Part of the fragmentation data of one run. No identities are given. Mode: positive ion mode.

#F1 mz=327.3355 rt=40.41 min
[175.0339,7]
[211.2297,4]
[250.9821,100]
[252.0227,4]
[253.2821,4]
[255.1318,4]
[267.0199,7]
[281.2036,12]
[282.1100,4]
[291.1072,8]
[299.1989,9]
[309.2511,11]
[310.2060,10]
[327.3329,49]

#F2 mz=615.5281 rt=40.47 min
[329.1997,42]
[358.9958,58]
[360.1801,46]
[429.3981,91]
[477.3063,53]
[530.1339,83]
[533.3136,62]
[555.5582,100]
[557.4221,50]
[561.4429,89]
[571.5085,55]
[585.3542,94]
[597.4991,87]
[598.2689,85]

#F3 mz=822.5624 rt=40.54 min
[184.0220,16]
[496.4095,5]
[681.4772,6]
[699.6105,3]
[763.4454,6]
[779.6476,6]
[804.6285,100]

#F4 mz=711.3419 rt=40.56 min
[265.1796,17]
[425.2589,19]
[530.6212,33]
[531.6290,33]
[612.7107,33]
[613.5641,51]
[619.6870,16]
[647.6405,26]
[658.0546,20]
[666.7175,30]
[674.4971,19]
[692.4893,19]
[693.7482,63]
[694.4791,100]

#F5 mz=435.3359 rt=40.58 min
[127.1272,10]
[141.0629,11]
[210.9256,10]
[276.0739,10]
[277.1047,9]
[290.1562,9]
[291.2052,12]
[295.2203,8]
[320.9168,38]
[322.8528,100]
[323.9163,12]
[324.9703,42]
[417.3680,31]
[418.3756,10]

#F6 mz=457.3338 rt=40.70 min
[170.0869,6]
[174.1749,10]
[206.0685,20]
[207.0795,2]
[252.2759,3]
[254.2798,3]
[318.3646,4]
[325.2836,22]
[374.2664,50]
[375.2716,4]
[440.3021,100]
[441.2856,13]

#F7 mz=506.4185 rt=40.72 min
[155.0835,12]
[284.0964,9]
[302.8272,9]
[383.8222,15]
[418.7642,9]
[433.1973,13]
[443.3327,26]
[448.1400,11]
[460.1279,18]
[461.3824,88]
[463.0870,17]
[470.4846,14]
[488.3012,100]
[489.3284,30]

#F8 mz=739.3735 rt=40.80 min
[217.0883,15]
[375.2471,73]
[376.4254,20]
[597.4873,100]
[598.6333,81]
[614.4593,19]
[615.5352,46]
[618.6691,27]
[628.6456,18]
[654.2122,36]
[680.6100,19]
[694.5602,16]
[720.5334,28]
[721.4985,29]

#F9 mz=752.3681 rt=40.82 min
[184.0023,36]
[296.2546,13]
[359.3210,14]
[360.2155,16]
[391.3600,14]
[393.3141,13]
[457.5578,20]
[473.0431,11]
[610.5751,100]
[611.4563,14]
[653.5977,54]
[654.4777,19]
[733.5649,54]
[734.5225,25]

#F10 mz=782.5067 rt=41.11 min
[184.0728,14]
[219.1736,100]
[260.1636,48]
[303.1693,21]
[346.1750,31]

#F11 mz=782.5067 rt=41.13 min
[219.1466,5]
[244.0543,2]
[260.0917,38]
[303.1484,8]
[346.1056,38]
[563.3770,2]
[564.3058,100]
[641.4988,9]
[723.4537,3]
[764.6278,6]

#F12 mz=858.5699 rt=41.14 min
[120.9663,10]
[184.0729,20]
[188.1280,5]
[207.9975,100]
[282.6951,5]
[327.7202,5]
[387.8455,6]
[457.0944,6]
[490.4062,6]
[525.5812,7]
[543.7845,6]
[651.5272,17]
[673.5125,35]
[762.5653,5]

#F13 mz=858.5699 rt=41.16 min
[207.9888,7]
[651.6223,19]
[673.5182,100]
[674.3749,4]
[690.6396,3]
[735.6017,4]
[760.6749,10]
[761.5320,3]
[771.5305,52]
[776.3199,4]
[814.9127,4]
[840.6707,9]
[842.5482,6]
[858.5648,12]

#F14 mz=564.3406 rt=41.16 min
[219.1737,100]
[260.1637,33]
[346.1751,24]

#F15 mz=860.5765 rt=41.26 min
[653.6185,13]
[673.5541,12]
[674.6327,24]
[675.6444,100]
[719.6125,10]
[737.7329,6]
[762.6461,14]
[773.4736,48]
[775.5519,9]
[801.6130,9]
[817.6692,15]
[828.6093,9]
[842.7163,15]
[843.5031,14]

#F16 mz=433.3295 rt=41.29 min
[85.1155,17]
[127.0909,46]
[141.0593,56]
[148.9291,8]
[275.0427,90]
[289.0793,100]
[293.1714,15]
[307.1122,17]
[320.9868,20]
[322.9025,19]
[415.5121,4]
[416.3478,4]

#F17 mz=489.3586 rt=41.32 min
[206.0079,4]
[208.0410,6]
[350.3523,29]
[351.3474,10]
[388.3064,7]
[389.3055,2]
[406.3306,19]
[407.3253,8]
[471.4434,51]
[472.3792,100]
[473.3466,39]
[489.3647,76]

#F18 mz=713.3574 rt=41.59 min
[215.0293,15]
[363.2195,14]
[449.4079,19]
[466.1672,15]
[471.2172,14]
[593.2120,15]
[613.4625,16]
[614.6384,53]
[617.4703,30]
[650.4615,52]
[653.5437,43]
[654.8167,14]
[694.9062,100]
[695.7247,30]

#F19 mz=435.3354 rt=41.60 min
[98.9840,100]
[149.0226,3]
[154.1220,24]
[171.1486,28]
[208.9522,6]
[210.9494,19]
[212.9465,5]
[225.1483,5]
[322.9141,2]

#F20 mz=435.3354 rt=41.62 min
[127.0823,11]
[128.1571,12]
[141.1119,11]
[142.1603,12]
[210.9669,14]
[276.1700,12]
[277.1877,20]
[290.1438,16]
[291.1555,20]
[320.8919,30]
[322.8939,100]
[324.9131,39]
[417.3858,23]
[418.3484,11]

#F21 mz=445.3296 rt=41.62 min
[97.1012,5]
[125.0149,12]
[128.9531,5]
[149.0229,23]
[154.0412,53]
[170.0957,16]
[184.1115,5]
[191.0610,5]
[206.0724,79]
[207.0802,5]
[220.0878,11]
[306.3149,22]
[362.2598,67]
[428.3068,100]

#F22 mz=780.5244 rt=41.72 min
[117.0702,4]
[184.0728,100]
[293.1855,4]
[313.2733,10]
[339.2862,11]
[393.2980,5]
[399.7281,4]
[428.3525,4]
[560.2859,4]
[591.7466,4]
[603.4955,4]
[638.2452,4]
[639.4951,24]
[712.5428,4]

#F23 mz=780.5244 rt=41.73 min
[184.0269,5]
[313.1468,4]
[459.2408,4]
[513.5637,6]
[550.9236,5]
[639.5043,100]
[682.5161,20]
[717.6874,3]
[720.4402,16]
[737.5127,12]
[761.8059,6]
[762.5857,20]
[763.7352,10]
[765.0769,4]

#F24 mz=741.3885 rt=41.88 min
[599.4220,10]
[600.6806,16]
[608.3957,7]
[626.1957,7]
[642.4969,8]
[643.6653,13]
[652.5542,7]
[678.3792,43]
[680.7739,8]
[681.5503,100]
[682.4640,6]
[722.6262,16]
[723.5596,21]
[724.6648,7]

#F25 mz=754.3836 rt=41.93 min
[184.0234,19]
[446.1488,15]
[569.6199,17]
[612.5355,38]
[613.5433,32]
[632.6584,18]
[655.7028,100]
[656.6882,60]
[694.7224,32]
[695.5845,47]
[718.7748,20]
[735.5441,31]
[736.5170,58]
[737.5275,18]

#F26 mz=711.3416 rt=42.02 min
[311.2678,25]
[425.4261,9]
[508.0639,10]
[530.6528,12]
[548.5063,15]
[572.1566,16]
[576.2006,9]
[591.6011,16]
[613.6002,23]
[626.2978,12]
[665.4280,12]
[692.5148,22]
[693.6893,40]
[694.4393,100]

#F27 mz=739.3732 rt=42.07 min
[337.2419,37]
[375.2817,41]
[598.7044,23]
[640.8488,35]
[641.5594,56]
[651.4612,19]
[657.6510,20]
[679.4482,20]
[680.5555,90]
[687.2091,20]
[694.4037,100]
[720.5436,19]
[721.5542,67]
[722.5486,17]

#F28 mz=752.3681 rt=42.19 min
[184.0342,25]
[321.1238,27]
[360.2031,19]
[392.3528,39]
[479.5658,22]
[610.5783,81]
[611.6359,100]
[632.4907,27]
[653.7137,66]
[654.6741,72]
[689.5656,23]
[733.6761,47]
[734.5786,47]
[735.4164,23]

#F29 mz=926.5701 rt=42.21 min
[124.9373,3]
[142.9479,3]
[283.0182,8]
[286.9889,9]
[509.2029,23]
[510.2070,4]
[511.2158,15]
[573.4900,2]
[633.1179,2]
[666.5121,16]
[737.5074,3]
[739.8341,2]
[839.4562,100]
[841.4868,4]

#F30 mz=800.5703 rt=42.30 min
[183.9480,14]
[498.3470,2]
[642.1923,4]
[659.4905,6]
[741.6139,5]
[757.4934,11]
[764.6598,3]
[782.5305,100]
[783.4319,2]
[790.9113,3]

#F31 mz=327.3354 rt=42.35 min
[123.0837,4]
[133.0706,7]
[174.9583,10]
[205.1262,5]
[239.1709,6]
[250.9702,100]
[253.2868,5]
[267.0871,7]
[281.1911,26]
[282.2175,4]
[283.1791,4]
[291.1993,14]
[299.2252,7]
[309.1720,15]

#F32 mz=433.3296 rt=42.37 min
[85.0943,15]
[127.0022,37]
[141.1298,39]
[148.9387,10]
[208.9777,5]
[210.9750,6]
[275.0160,100]
[289.0821,86]
[293.1691,11]
[307.1744,10]
[320.8951,44]
[321.9910,6]
[322.8870,40]
[416.4053,10]

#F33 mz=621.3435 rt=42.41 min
[161.0798,5]
[173.0270,3]
[225.0628,13]
[229.0357,10]
[239.0423,17]
[281.0323,3]
[285.2776,2]
[295.0649,3]
[337.1694,14]
[351.2492,5]
[415.1599,100]
[433.1786,2]
[565.3021,25]

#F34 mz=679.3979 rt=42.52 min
[377.2375,30]
[423.2730,25]
[491.3633,34]
[539.3776,17]
[591.2997,17]
[594.0859,22]
[609.3087,18]
[618.9626,23]
[620.7770,37]
[621.4507,72]
[634.9676,20]
[661.5814,36]
[662.6375,100]
[670.0240,27]

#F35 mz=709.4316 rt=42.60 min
[320.2595,39]
[390.3861,41]
[391.2985,48]
[537.6147,29]
[557.3657,27]
[591.4509,30]
[611.8359,71]
[639.1298,39]
[648.5580,36]
[664.5114,34]
[691.6749,100]
[692.5571,34]
[693.3040,40]
[700.4135,28]

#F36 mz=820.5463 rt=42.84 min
[184.0093,100]
[459.3885,5]
[460.2338,9]
[478.3005,5]
[481.2943,10]
[482.3125,9]
[496.2072,9]
[635.6215,2]
[637.5452,5]
[761.5028,15]
[802.6284,9]

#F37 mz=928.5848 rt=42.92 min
[268.9788,3]
[286.9895,100]
[287.9928,14]
[305.0000,5]
[313.2729,2]
[623.5018,11]

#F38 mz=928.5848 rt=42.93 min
[286.9287,86]
[287.8958,11]
[623.5422,100]
[663.5051,3]
[664.5630,8]
[671.2784,3]
[672.3584,3]
[883.4990,3]
[910.6254,2]

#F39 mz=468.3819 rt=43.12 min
[309.1845,38]
[311.2727,19]
[329.1740,85]
[365.2350,100]
[367.1760,52]
[377.4150,4]
[395.4659,3]
[396.4149,2]
[405.4498,2]
[423.2403,18]
[450.4727,9]
[451.4317,7]

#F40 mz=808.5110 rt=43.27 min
[183.9427,16]
[623.5332,100]
[624.4310,3]
[666.6326,4]
[667.5265,32]
[710.6113,6]
[790.5116,4]

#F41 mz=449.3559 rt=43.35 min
[85.1165,18]
[141.1322,65]
[142.0958,55]
[143.1572,16]
[289.2189,27]
[290.2452,69]
[291.1809,51]
[307.1036,14]
[308.1580,73]
[309.1630,100]
[377.3661,9]
[404.2101,15]
[431.4660,36]
[433.0150,10]

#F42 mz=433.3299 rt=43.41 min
[98.9840,100]
[149.0230,21]
[170.0958,5]
[208.0695,17]
[208.9526,12]
[210.9495,17]
[212.9453,2]
[226.2518,2]
[292.2989,5]
[350.2411,32]
[416.2883,31]

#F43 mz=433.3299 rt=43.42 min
[141.1466,9]
[149.0113,6]
[208.0526,7]
[208.8500,9]
[210.8674,9]
[275.1592,19]
[289.0682,15]
[318.9261,12]
[320.8771,100]
[322.8281,80]
[350.1957,17]
[415.3369,5]
[416.2566,36]
[433.3271,18]

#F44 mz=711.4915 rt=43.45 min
[95.0855,4]
[119.0851,16]
[133.1001,3]
[155.0102,4]
[250.2520,11]
[251.2560,12]
[252.2593,3]
[262.2523,87]
[263.2557,100]
[264.2578,31]
[265.2719,5]
[280.2627,8]
[281.2661,9]
[285.2960,3]

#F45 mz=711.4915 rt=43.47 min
[262.2245,55]
[263.2726,79]
[264.2151,48]
[311.1920,20]
[528.5026,22]
[529.5610,31]
[530.5832,100]
[531.6592,80]
[532.6818,15]
[533.6523,13]
[547.6257,29]
[548.6085,57]
[614.3652,15]
[692.8325,13]

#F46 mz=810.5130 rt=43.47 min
[124.9999,2]
[184.0728,100]
[185.0767,13]
[186.0772,6]
[207.9979,6]
[313.2742,2]
[314.2753,3]
[625.5107,8]
[669.4744,2]

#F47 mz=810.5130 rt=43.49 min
[184.0412,8]
[526.2647,4]
[542.2257,4]
[623.6617,11]
[624.5176,16]
[625.5829,100]
[669.5930,12]
[712.6716,16]
[723.4845,4]
[750.5598,3]
[751.6617,6]
[767.4789,6]
[792.6006,10]
[793.5179,12]

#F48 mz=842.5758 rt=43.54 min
[124.9991,3]
[184.0728,100]
[218.0182,11]
[219.0210,3]
[509.2056,3]
[510.2049,3]

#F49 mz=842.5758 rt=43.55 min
[184.0004,19]
[217.9653,8]
[506.1614,7]
[509.2014,6]
[524.5275,19]
[622.3857,100]
[622.9918,9]
[657.6498,8]
[662.4922,39]
[744.5098,7]
[783.5856,18]
[806.6671,9]
[824.6232,88]
[842.5848,81]

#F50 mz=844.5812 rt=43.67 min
[115.8769,6]
[146.9813,8]
[184.0728,100]
[185.0768,14]
[219.1734,10]
[285.8310,7]
[401.7639,6]
[408.2762,24]
[523.4356,6]
[584.1254,6]
[601.7261,6]
[661.4777,78]
[703.4886,7]
[785.4658,17]

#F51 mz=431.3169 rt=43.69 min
[170.0021,11]
[206.0475,22]
[226.2692,3]
[228.2379,4]
[292.2784,4]
[318.8396,7]
[320.9015,10]
[348.1856,59]
[414.2850,100]

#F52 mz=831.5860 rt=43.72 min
[110.0211,4]
[120.9658,23]
[164.0084,2]
[207.9975,100]
[209.0014,8]
[219.1740,13]
[220.1772,11]
[283.0193,3]
[624.5063,18]
[645.4822,3]
[646.4868,31]
[664.4942,2]
[672.5044,12]
[690.5170,3]

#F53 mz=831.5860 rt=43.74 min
[207.9787,12]
[209.0015,3]
[283.0571,3]
[624.6078,21]
[645.5596,7]
[646.5001,100]
[664.6267,6]
[733.6282,21]
[743.4503,6]
[744.4314,42]
[770.5669,4]
[813.5455,45]

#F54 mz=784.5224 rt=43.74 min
[126.0379,3]
[164.1144,4]
[184.0729,100]
[203.1419,8]
[204.1483,3]
[219.1734,49]
[220.1775,15]
[260.1614,8]
[347.1808,5]
[396.1969,3]
[416.2773,3]
[436.3312,5]
[643.4658,4]
[686.4260,22]

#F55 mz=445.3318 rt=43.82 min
[170.0527,5]
[171.1716,8]
[206.1803,93]
[261.2324,18]
[306.2294,7]
[362.3216,40]
[428.3468,100]

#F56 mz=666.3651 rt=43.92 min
[154.9203,12]
[156.9403,15]
[205.1147,11]
[223.1169,14]
[325.8952,25]
[342.3375,16]
[386.3405,20]
[496.4289,12]
[501.4644,16]
[582.7639,16]
[600.4561,20]
[603.3675,13]
[621.3724,100]
[662.6261,19]

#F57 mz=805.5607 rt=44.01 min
[241.1207,8]
[370.1501,55]
[588.3560,100]
[787.6803,3]

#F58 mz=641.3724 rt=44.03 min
[194.9926,48]
[239.2857,14]
[266.3155,16]
[267.1855,14]
[341.3325,35]
[355.3348,14]
[365.4165,20]
[453.4930,13]
[538.3264,14]
[577.0408,14]
[578.6075,100]
[581.3910,16]
[623.4306,63]
[624.4852,31]

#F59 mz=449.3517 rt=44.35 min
[141.0981,100]
[142.1308,43]
[143.1663,8]
[148.9952,9]
[289.0501,28]
[290.1134,87]
[291.1798,75]
[307.1380,6]
[308.1385,47]
[309.1613,55]
[377.3739,14]
[389.3722,10]
[431.3961,13]
[432.1211,6]

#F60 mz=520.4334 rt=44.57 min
[154.0674,3]
[329.3021,9]
[408.3415,9]
[432.5121,14]
[450.4543,12]
[460.3516,16]
[465.6666,15]
[474.4907,6]
[502.6771,53]
[503.5520,16]
[520.4401,100]

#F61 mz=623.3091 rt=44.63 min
[145.0436,13]
[171.1811,10]
[173.0873,11]
[183.0755,10]
[185.0964,11]
[197.1678,9]
[199.0741,10]
[201.1529,11]
[211.1161,9]
[213.1530,11]
[239.1480,23]
[293.2628,10]
[313.2095,100]
[367.2844,18]

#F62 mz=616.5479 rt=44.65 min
[250.1860,8]
[264.2241,59]
[289.2849,7]
[350.2098,5]
[352.3630,6]
[397.2961,6]
[458.4505,6]
[476.2822,6]
[481.5021,7]
[553.5222,100]
[571.5189,38]
[572.6512,5]
[588.7341,8]
[598.4927,11]

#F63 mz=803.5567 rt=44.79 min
[184.0310,12]
[184.8686,15]
[448.5060,11]
[483.4204,18]
[538.4962,9]
[562.3146,10]
[567.0840,10]
[585.6034,13]
[705.3431,12]
[747.2526,19]
[760.5146,100]
[771.0154,9]
[785.5540,38]
[786.8220,13]

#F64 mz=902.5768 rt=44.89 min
[286.9001,70]
[599.3185,8]
[639.6586,9]
[717.5201,43]
[730.7480,14]
[804.5315,13]
[814.5663,10]
[815.4938,100]
[816.5203,17]
[822.5360,4]
[844.5023,26]
[858.4630,5]
[884.4768,4]
[885.6293,6]

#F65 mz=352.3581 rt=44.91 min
[226.1776,85]
[233.1681,43]
[239.2242,100]

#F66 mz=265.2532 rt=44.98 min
[83.0648,7]
[121.0314,6]
[125.1556,2]
[127.0288,4]
[149.1230,5]
[151.1353,16]
[157.0608,4]
[163.1138,3]
[177.1772,10]
[195.1046,4]
[247.2416,100]

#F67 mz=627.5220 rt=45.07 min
[203.1677,3]
[204.2318,2]
[269.2064,4]
[270.2774,7]
[339.2822,47]
[340.2790,100]
[341.3464,71]
[345.2920,3]
[553.8510,3]
[609.5837,4]
[627.5228,13]

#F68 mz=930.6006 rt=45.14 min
[286.8944,35]
[287.9059,6]
[339.1766,3]
[625.5037,100]
[666.5568,4]
[843.5498,9]
[912.5681,3]

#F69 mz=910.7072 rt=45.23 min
[283.0500,26]
[284.0546,9]
[285.0864,7]
[628.5781,13]
[647.5726,13]
[648.5596,64]
[649.6072,56]
[650.5720,100]
[651.2588,8]
[668.6031,6]
[725.5994,59]
[816.5066,5]
[836.8657,6]
[892.5165,5]

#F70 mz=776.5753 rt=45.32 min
[184.0157,63]
[264.2862,5]
[350.4108,8]
[496.3665,20]
[535.9706,11]
[598.5430,13]
[635.7175,20]
[692.3428,14]
[720.6265,3]
[748.5402,6]
[758.6694,100]
[771.2885,14]

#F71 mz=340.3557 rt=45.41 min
[81.0934,13]
[109.1305,22]
[123.1594,11]
[124.1125,11]
[135.0728,16]
[157.1378,15]
[163.1339,11]
[222.1174,16]
[224.1455,10]
[247.1747,19]
[248.2610,55]
[265.2253,17]
[266.2474,100]
[322.3202,27]

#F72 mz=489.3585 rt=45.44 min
[206.0671,3]
[208.0349,7]
[294.3281,3]
[350.3574,36]
[351.3736,2]
[388.2889,7]
[406.2736,21]
[407.2140,3]
[471.3669,55]
[472.3806,100]
[473.3499,13]

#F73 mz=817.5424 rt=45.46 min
[203.1637,21]
[219.1865,34]
[379.3960,10]
[553.5354,26]
[557.5392,13]
[576.4446,21]
[600.5125,63]
[687.8638,24]
[688.5076,44]
[719.5298,25]
[743.9744,36]
[744.5947,100]
[782.6998,14]
[789.8032,11]

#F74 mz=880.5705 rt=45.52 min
[184.0435,100]
[185.0901,25]
[551.5382,7]
[552.8182,2]
[570.3103,6]
[695.5248,20]
[791.5822,2]
[793.5300,11]
[845.1276,3]
[862.6740,4]

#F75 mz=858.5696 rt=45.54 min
[208.0390,5]
[571.4191,10]
[672.8448,23]
[673.6036,100]
[674.5854,14]
[678.5939,9]
[696.9531,13]
[717.7350,9]
[771.6178,9]
[795.7285,15]
[822.8759,5]
[840.8455,14]
[842.3905,7]
[849.7749,7]

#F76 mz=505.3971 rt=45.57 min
[168.1596,6]
[178.0778,5]
[251.2138,11]
[323.0891,18]
[346.2680,10]
[377.3621,6]
[400.2075,12]
[415.3528,8]
[431.3195,5]
[446.7092,8]
[460.3686,100]
[469.3769,5]
[487.4380,72]
[488.3242,15]

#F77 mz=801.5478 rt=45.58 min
[396.3790,47]
[575.6043,14]
[673.4529,50]
[678.3966,100]
[719.9958,57]
[783.4761,68]
[784.1477,49]

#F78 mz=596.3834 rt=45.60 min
[383.1400,11]
[439.2029,100]
[495.2651,63]
[551.3281,13]

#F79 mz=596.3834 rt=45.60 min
[246.9470,17]
[311.1989,29]
[378.2838,3]
[409.6954,29]
[467.6680,16]
[495.2502,9]
[524.5788,12]
[550.4594,14]
[551.4066,100]
[560.4877,10]
[577.7758,49]
[578.6214,12]

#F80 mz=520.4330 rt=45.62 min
[315.1300,63]
[414.2415,30]
[490.7780,56]
[501.2974,17]
[502.2322,53]
[504.1927,100]

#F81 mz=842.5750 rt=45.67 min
[491.1214,18]
[657.5515,6]
[718.6555,100]
[744.8302,4]

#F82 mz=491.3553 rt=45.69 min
[208.0733,2]
[210.0056,5]
[350.3578,27]
[390.2365,3]
[407.3743,4]
[408.3238,27]
[419.4205,2]
[437.4929,3]
[473.3819,68]
[474.3611,100]

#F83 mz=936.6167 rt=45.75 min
[309.2139,45]
[590.8752,40]
[617.3314,23]
[683.6162,24]
[734.8070,22]
[751.6255,29]
[759.0491,39]
[836.5632,23]
[849.9410,27]
[855.6315,45]
[860.7256,38]
[893.1244,32]
[918.6589,100]
[927.2336,61]

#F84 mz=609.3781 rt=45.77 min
[307.1813,14]
[322.7845,8]
[341.0414,25]
[371.0771,11]
[383.3528,20]
[385.6522,12]
[465.2416,21]
[495.2432,12]
[545.4335,15]
[553.3961,46]
[574.3681,16]
[591.4861,100]

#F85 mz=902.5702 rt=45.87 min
[227.1883,3]
[496.2996,3]
[631.8033,3]
[717.6240,11]
[718.9972,10]
[719.6886,9]
[720.3792,3]
[815.4431,6]
[842.4644,15]
[843.5746,100]
[844.7706,8]
[884.5048,11]

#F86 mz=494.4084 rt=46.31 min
[127.0990,14]
[151.1898,11]
[264.1690,12]
[304.2848,13]
[371.2138,14]
[422.1119,19]
[434.3697,11]
[436.4327,17]
[437.5076,18]
[439.2937,32]
[448.4747,26]
[449.4264,100]
[458.2209,15]
[476.5597,46]

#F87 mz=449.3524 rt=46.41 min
[85.0340,13]
[100.0633,10]
[141.0919,68]
[142.1554,49]
[143.0725,8]
[149.9307,5]
[289.0159,32]
[290.0866,100]
[291.0753,80]
[308.1588,13]
[309.2575,13]
[413.3766,5]
[431.3872,33]
[432.6894,9]

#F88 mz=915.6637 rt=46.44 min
[469.3496,100]
[480.1097,3]
[612.3947,4]
[627.5443,4]
[637.2750,3]
[673.7275,5]
[729.6467,3]
[730.5582,5]
[770.5973,6]
[829.6206,11]
[830.6619,11]
[872.6073,3]
[879.5061,3]
[897.7340,12]

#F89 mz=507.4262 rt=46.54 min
[225.0468,4]
[252.9455,2]
[271.1245,2]
[435.4218,8]
[447.3572,3]
[449.4167,4]
[461.2924,15]
[462.3611,100]
[462.9925,5]
[471.4027,2]
[475.3672,2]
[477.2935,4]
[489.4139,22]
[490.4136,2]

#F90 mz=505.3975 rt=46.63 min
[137.0078,4]
[169.0016,10]
[251.0590,4]
[255.1332,6]
[391.3506,3]
[417.2754,6]
[445.4890,3]
[447.3143,8]
[460.3288,100]
[462.0267,4]
[469.7676,5]
[473.3275,31]
[487.4911,34]
[488.3802,10]

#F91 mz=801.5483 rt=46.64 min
[285.1000,28]
[330.3922,34]
[357.3047,33]
[442.5068,28]
[522.4127,24]
[545.4411,22]
[585.6018,28]
[603.8168,22]
[615.4285,33]
[618.6840,26]
[703.8832,29]
[742.5864,100]
[783.5253,94]
[784.4720,71]

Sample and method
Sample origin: Mus musculus
Acquired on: LTQ Orbitrap Velos
Treatment: West Nile virus E218A mutant
Strain: C57BL/6J
Extract: MPLEx chloroform/methanol, lipid phase
Material: brain cortex
Time: 4 days
Method: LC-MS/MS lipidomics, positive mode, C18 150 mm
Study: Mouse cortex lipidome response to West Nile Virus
